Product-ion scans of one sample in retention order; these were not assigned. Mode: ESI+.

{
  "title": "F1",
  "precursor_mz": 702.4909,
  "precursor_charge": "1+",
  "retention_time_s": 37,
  "ms2": {"80.9474": 52, "82.9444": 17, "96.9213": 3, "138.9059": 8, "140.9030": 5, "196.8644": 15, "198.8616": 22, "200.8582": 5, "232.8286": 6, "232.9371": 2, "234.8255": 15, "236.8225": 8, "250.8382": 4, "252.8360": 8, "254.8219": 17, "256.8199": 34, "258.8169": 16, "260.8147": 2, "290.7870": 32, "292.7840": 100, "294.7810": 74, "296.7782": 14, "310.7941": 3, "312.7904": 3, "314.7779": 2, "340.7915": 2, "348.7457": 6, "350.7423": 31, "352.7392": 32, "354.7357": 8, "368.7529": 4, "370.7495": 4, "372.7408": 2, "408.7008": 5, "410.6980": 10, "412.6912": 3}
}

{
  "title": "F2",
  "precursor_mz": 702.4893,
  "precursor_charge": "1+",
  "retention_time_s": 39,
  "ms2": {"80.9473": 51, "82.9443": 17, "96.9211": 3, "138.9059": 6, "140.9027": 5, "196.8644": 16, "198.8614": 21, "200.8584": 7, "222.8781": 2, "232.8282": 7, "234.8252": 12, "236.8226": 6, "250.8387": 4, "252.8361": 9, "254.8216": 17, "256.8195": 35, "258.8166": 17, "260.8125": 3, "282.8342": 2, "290.7867": 29, "292.7838": 100, "294.7807": 73, "296.7777": 15, "310.7948": 3, "312.7880": 3, "314.7794": 3, "348.7445": 6, "350.7421": 30, "352.7391": 32, "354.7367": 9, "368.7531": 2, "370.7473": 3, "372.7387": 2, "408.7019": 5, "410.6968": 9, "412.6938": 3}
}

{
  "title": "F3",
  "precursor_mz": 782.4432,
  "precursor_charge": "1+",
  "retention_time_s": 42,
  "ms2": {"80.9473": 41, "82.9444": 15, "83.0054": 2, "96.9212": 2, "112.9823": 2, "121.9198": 2, "138.9061": 6, "140.9024": 3, "153.1570": 2, "196.8637": 25, "198.8615": 27, "200.8582": 9, "234.8275": 3, "235.2918": 2, "254.8226": 67, "256.8196": 100, "258.8163": 44, "260.8145": 4, "265.8463": 2, "290.7875": 5, "292.7834": 8, "294.7809": 4, "298.7787": 2, "312.7810": 16, "314.7785": 31, "316.7739": 22, "370.7401": 8, "372.7366": 32, "374.7290": 24, "376.7583": 7, "403.3425": 2, "430.6952": 13, "432.6869": 12, "434.7118": 5, "643.0418": 2, "693.4852": 2}
}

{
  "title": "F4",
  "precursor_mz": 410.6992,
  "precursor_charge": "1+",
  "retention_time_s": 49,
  "ms2": {"50.9723": 78, "66.9526": 84, "75.9994": 86, "84.9582": 84, "96.0151": 80, "107.9230": 82, "126.8505": 74, "127.8373": 78, "147.1433": 95, "147.8442": 94, "175.1432": 91, "186.1308": 89, "199.2326": 84, "211.0644": 81, "223.1797": 89, "298.6855": 100, "329.3090": 91, "344.1660": 88, "364.8111": 88, "392.7188": 88}
}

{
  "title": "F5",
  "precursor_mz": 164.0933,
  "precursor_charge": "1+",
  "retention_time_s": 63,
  "ms2": {"136.0611": 1, "136.0752": 1, "140.0617": 2, "147.0803": 1, "164.0930": 100}
}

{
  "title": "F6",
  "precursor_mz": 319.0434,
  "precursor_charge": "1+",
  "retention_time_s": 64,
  "ms2": {"142.9379": 5, "199.0933": 3, "239.0689": 2, "239.0882": 1, "319.0421": 100}
}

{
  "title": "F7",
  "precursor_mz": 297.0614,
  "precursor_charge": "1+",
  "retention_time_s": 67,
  "ms2": {"122.0709": 2, "173.0659": 1, "191.0758": 5, "217.0910": 100, "225.1338": 3, "226.1173": 2, "235.1019": 17, "251.1018": 2, "279.0968": 4, "279.1327": 4}
}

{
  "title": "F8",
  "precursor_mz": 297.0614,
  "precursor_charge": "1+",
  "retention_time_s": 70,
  "ms2": {"56.9724": 2, "104.9311": 2, "122.0712": 7, "143.8267": 2, "143.9830": 2, "182.0809": 2, "183.9317": 2, "191.0756": 2, "217.0913": 100, "225.1338": 11, "226.1194": 5, "235.1023": 16, "237.0870": 4, "237.1238": 2, "245.9341": 2, "251.1033": 10, "254.1016": 3, "261.0901": 4, "261.1242": 5, "265.0834": 2, "279.0970": 24, "279.1325": 23, "280.0799": 4}
}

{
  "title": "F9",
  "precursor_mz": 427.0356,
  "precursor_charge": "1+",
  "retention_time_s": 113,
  "ms2": {"136.0610": 1, "144.0652": 1, "199.0706": 1, "203.0778": 2, "209.0912": 1, "212.0546": 3, "213.0860": 3, "216.0854": 1, "223.1074": 1, "226.0699": 1, "237.0858": 2, "239.1016": 2, "240.1089": 1, "241.0813": 1, "241.1171": 3, "243.0958": 1, "244.0806": 4, "245.0756": 1, "251.1024": 1, "252.1093": 1, "253.1174": 2, "257.0760": 3, "267.0962": 1, "269.1122": 74, "271.1278": 29, "272.1354": 1, "283.1279": 3, "285.1070": 6, "299.1226": 11, "300.1305": 5, "332.1203": 1, "368.0229": 1, "409.1090": 1, "412.0099": 1, "427.0344": 100}
}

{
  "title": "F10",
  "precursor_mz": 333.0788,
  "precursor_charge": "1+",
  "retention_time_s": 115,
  "ms2": {"261.1296": 1, "275.0729": 5, "287.1008": 1, "287.1356": 1, "289.0809": 1, "289.1203": 1, "305.1130": 1, "315.0598": 1, "315.0959": 2, "315.1324": 2, "333.0775": 100}
}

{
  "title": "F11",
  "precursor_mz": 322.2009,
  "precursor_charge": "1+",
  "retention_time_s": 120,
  "ms2": {"208.0464": 1, "221.0918": 1, "246.1685": 1, "276.0835": 1, "276.1187": 1, "277.1173": 1, "304.0820": 1, "304.1204": 2, "305.1122": 1, "322.1998": 100}
}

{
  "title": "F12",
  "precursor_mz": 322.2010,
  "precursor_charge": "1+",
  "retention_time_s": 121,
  "ms2": {"158.1168": 1, "221.0912": 1, "246.1690": 1, "276.0824": 1, "304.0820": 1, "304.1211": 2, "304.1572": 1, "305.1126": 1, "305.1505": 1, "322.2006": 100}
}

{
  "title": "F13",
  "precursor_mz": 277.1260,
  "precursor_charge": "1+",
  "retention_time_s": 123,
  "ms2": {"120.0783": 2, "166.0858": 2, "231.1131": 3, "259.1143": 60, "277.1244": 100}
}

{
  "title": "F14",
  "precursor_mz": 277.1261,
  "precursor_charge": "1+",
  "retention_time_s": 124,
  "ms2": {"120.0780": 1, "166.0856": 3, "231.1129": 3, "232.0953": 1, "233.1279": 1, "259.1143": 58, "277.1243": 100}
}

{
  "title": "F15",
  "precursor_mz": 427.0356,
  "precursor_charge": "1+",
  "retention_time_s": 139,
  "ms2": {"168.0651": 1, "198.0764": 1, "199.0703": 1, "203.0783": 2, "209.0918": 1, "212.0549": 3, "213.0865": 3, "216.0864": 1, "223.1082": 1, "226.0709": 1, "237.0867": 2, "239.1022": 2, "240.1100": 1, "241.1178": 3, "243.0970": 1, "244.0809": 5, "245.0761": 1, "251.1014": 1, "252.1090": 1, "253.1179": 3, "257.0766": 3, "267.0962": 1, "269.1126": 74, "270.1159": 2, "271.1282": 31, "272.1327": 1, "283.1281": 3, "285.1073": 5, "299.1230": 14, "300.1310": 6, "332.1212": 1, "343.1653": 1, "409.1091": 1, "409.1573": 1, "412.0099": 1, "427.0352": 100}
}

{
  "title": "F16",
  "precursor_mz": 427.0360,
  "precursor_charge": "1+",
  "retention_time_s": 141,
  "ms2": {"203.0784": 2, "209.0920": 1, "212.0548": 3, "213.0866": 3, "216.0866": 1, "223.1073": 1, "226.0710": 1, "237.0868": 2, "239.1025": 2, "240.1093": 1, "241.0822": 1, "241.1176": 4, "243.0958": 1, "244.0812": 4, "245.0771": 1, "251.1029": 1, "252.1102": 1, "253.1181": 2, "257.0766": 4, "261.1167": 1, "267.0974": 1, "269.1128": 74, "270.1163": 5, "271.1284": 29, "272.1331": 2, "283.1279": 3, "285.1078": 5, "299.1232": 13, "300.1307": 6, "332.1204": 1, "409.1099": 1, "412.0124": 1, "427.0354": 100}
}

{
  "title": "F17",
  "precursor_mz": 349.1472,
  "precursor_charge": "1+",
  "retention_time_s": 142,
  "ms2": {"291.1410": 2, "331.1279": 1, "349.1448": 100}
}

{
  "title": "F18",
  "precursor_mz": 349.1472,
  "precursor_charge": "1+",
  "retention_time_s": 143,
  "ms2": {"291.1409": 2, "331.1277": 1, "349.1451": 100}
}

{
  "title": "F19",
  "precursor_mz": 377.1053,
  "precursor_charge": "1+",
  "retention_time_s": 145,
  "ms2": {"319.0992": 7, "320.1022": 1, "359.1225": 1, "359.1594": 1, "377.1041": 100}
}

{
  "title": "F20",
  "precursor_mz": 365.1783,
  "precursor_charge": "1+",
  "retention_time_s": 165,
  "ms2": {"319.1266": 1, "347.1260": 2, "347.1660": 41, "348.1715": 2, "365.1755": 100}
}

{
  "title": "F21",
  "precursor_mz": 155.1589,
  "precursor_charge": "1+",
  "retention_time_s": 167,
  "ms2": {"91.0536": 16, "92.0599": 28, "93.0660": 1, "109.0640": 1, "121.0974": 77, "137.0593": 1, "155.1584": 100}
}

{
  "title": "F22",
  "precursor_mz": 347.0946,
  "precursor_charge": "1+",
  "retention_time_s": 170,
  "ms2": {"228.1590": 2, "259.1149": 2, "289.0885": 6, "301.1176": 2, "303.1345": 2, "315.1000": 2, "315.1343": 5, "319.1293": 1, "329.0762": 1, "329.1130": 6, "329.1497": 5, "347.0929": 100}
}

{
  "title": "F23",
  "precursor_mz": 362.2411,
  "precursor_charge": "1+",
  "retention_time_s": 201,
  "ms2": {"305.1562": 1, "362.2402": 100}
}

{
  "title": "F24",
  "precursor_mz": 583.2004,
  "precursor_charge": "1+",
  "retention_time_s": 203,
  "ms2": {"463.2503": 3, "464.2527": 1, "583.1999": 100}
}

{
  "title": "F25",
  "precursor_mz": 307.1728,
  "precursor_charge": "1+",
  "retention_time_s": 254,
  "ms2": {"85.0836": 2, "105.0331": 1, "153.1098": 2, "185.1360": 100, "186.1393": 9, "198.0312": 4, "275.1466": 1, "307.1725": 69}
}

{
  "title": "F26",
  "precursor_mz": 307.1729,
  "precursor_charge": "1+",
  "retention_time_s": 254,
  "ms2": {"85.0836": 1, "105.0331": 1, "153.1100": 2, "185.1361": 100, "186.1394": 8, "198.0313": 4, "275.1466": 1, "307.1728": 77}
}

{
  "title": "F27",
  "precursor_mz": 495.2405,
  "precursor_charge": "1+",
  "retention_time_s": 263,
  "ms2": {"405.2080": 2, "437.2327": 3, "463.2133": 100, "464.2168": 14}
}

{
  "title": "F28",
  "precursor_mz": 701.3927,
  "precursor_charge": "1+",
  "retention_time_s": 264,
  "ms2": {"701.3907": 100}
}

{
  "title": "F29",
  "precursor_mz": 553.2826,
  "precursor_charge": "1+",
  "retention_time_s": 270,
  "ms2": {"261.0209": 13, "262.0243": 7, "263.0150": 2, "292.0996": 1, "293.1024": 1, "302.2125": 1, "436.2041": 1, "473.3004": 1, "535.1919": 1, "553.2759": 100}
}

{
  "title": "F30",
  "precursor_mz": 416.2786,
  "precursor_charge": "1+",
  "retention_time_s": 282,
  "ms2": {"53.9395": 1, "67.9569": 1, "69.9491": 1, "79.8749": 1, "85.1028": 1, "137.1195": 2, "138.1276": 3, "171.1163": 1, "177.1507": 3, "178.1588": 4, "188.1429": 2, "190.1585": 13, "193.1557": 1, "218.1913": 3, "251.2101": 1, "259.1321": 3, "260.9576": 1, "274.2156": 36, "279.8006": 1, "354.2770": 2, "368.2259": 1, "370.2720": 2, "380.2581": 10, "398.2677": 80, "413.4478": 1, "416.2846": 100}
}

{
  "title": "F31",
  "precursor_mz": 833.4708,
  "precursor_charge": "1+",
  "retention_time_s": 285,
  "ms2": {"833.4681": 100}
}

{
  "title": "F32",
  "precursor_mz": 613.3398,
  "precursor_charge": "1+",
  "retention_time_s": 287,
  "ms2": {"612.3660": 15, "613.3375": 100}
}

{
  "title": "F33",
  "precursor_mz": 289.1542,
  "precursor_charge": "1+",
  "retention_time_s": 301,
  "ms2": {"85.0279": 33, "86.0312": 15, "97.0640": 20, "108.0435": 10, "122.0593": 34, "124.0752": 8, "138.0907": 69, "140.1063": 28, "150.0543": 100, "152.0698": 20, "161.1066": 7, "164.0700": 41, "187.1116": 8, "201.0900": 9, "201.1258": 10, "202.0859": 8, "215.1064": 11, "225.1274": 8, "229.1217": 20, "229.1419": 8, "230.1164": 30, "230.1460": 29, "231.0985": 19, "243.0992": 18, "243.1367": 30, "243.1740": 8, "244.0972": 9, "244.1318": 19, "261.1109": 9, "261.1227": 10, "271.0998": 16, "271.1280": 27, "271.1705": 13, "271.2448": 29, "272.1270": 62, "279.0219": 9}
}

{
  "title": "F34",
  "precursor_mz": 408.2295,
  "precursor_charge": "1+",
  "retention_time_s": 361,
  "ms2": {"57.0009": 2, "57.9483": 2, "142.1841": 2, "223.8102": 2, "265.9619": 2, "316.8382": 2, "318.0008": 3, "403.7650": 2, "408.2282": 100}
}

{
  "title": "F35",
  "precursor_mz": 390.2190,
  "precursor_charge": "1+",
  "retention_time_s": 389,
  "ms2": {"168.1005": 1, "322.2383": 1, "354.2419": 1, "372.1850": 1, "390.2177": 100}
}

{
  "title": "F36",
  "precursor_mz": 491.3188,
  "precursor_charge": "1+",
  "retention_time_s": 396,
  "ms2": {"429.2803": 1, "491.3180": 100}
}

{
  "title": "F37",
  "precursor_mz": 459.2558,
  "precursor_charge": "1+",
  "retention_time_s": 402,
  "ms2": {"264.2303": 1, "387.2338": 39, "388.2369": 6, "459.2542": 100}
}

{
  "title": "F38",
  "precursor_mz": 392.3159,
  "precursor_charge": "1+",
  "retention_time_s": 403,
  "ms2": {"383.9984": 100}
}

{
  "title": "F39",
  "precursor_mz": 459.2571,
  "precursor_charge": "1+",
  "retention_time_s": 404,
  "ms2": {"160.0963": 2, "332.2047": 1, "387.2341": 35, "388.2376": 6, "459.2546": 100}
}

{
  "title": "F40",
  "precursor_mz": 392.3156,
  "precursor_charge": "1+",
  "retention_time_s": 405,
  "ms2": {"66.0841": 100}
}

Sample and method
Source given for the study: environmental samples
Instrument: LTQ Orbitrap Elite
Preparation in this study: Water extracted by PPL solid-phase extraction; aerosol collected on quartz fiber filters and extracted; LC-MS/MS in positive mode on LTQ Orbitrap Elite.
This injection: extract: PPL solid-phase extraction; setting: pier ocean water; site: Imperial Beach; latitude and longitude as deposited: 32.58 N, 117.14 W; method: LC-MS/MS positive mode, LTQ Orbitrap Elite; material: seawater or river water
Title: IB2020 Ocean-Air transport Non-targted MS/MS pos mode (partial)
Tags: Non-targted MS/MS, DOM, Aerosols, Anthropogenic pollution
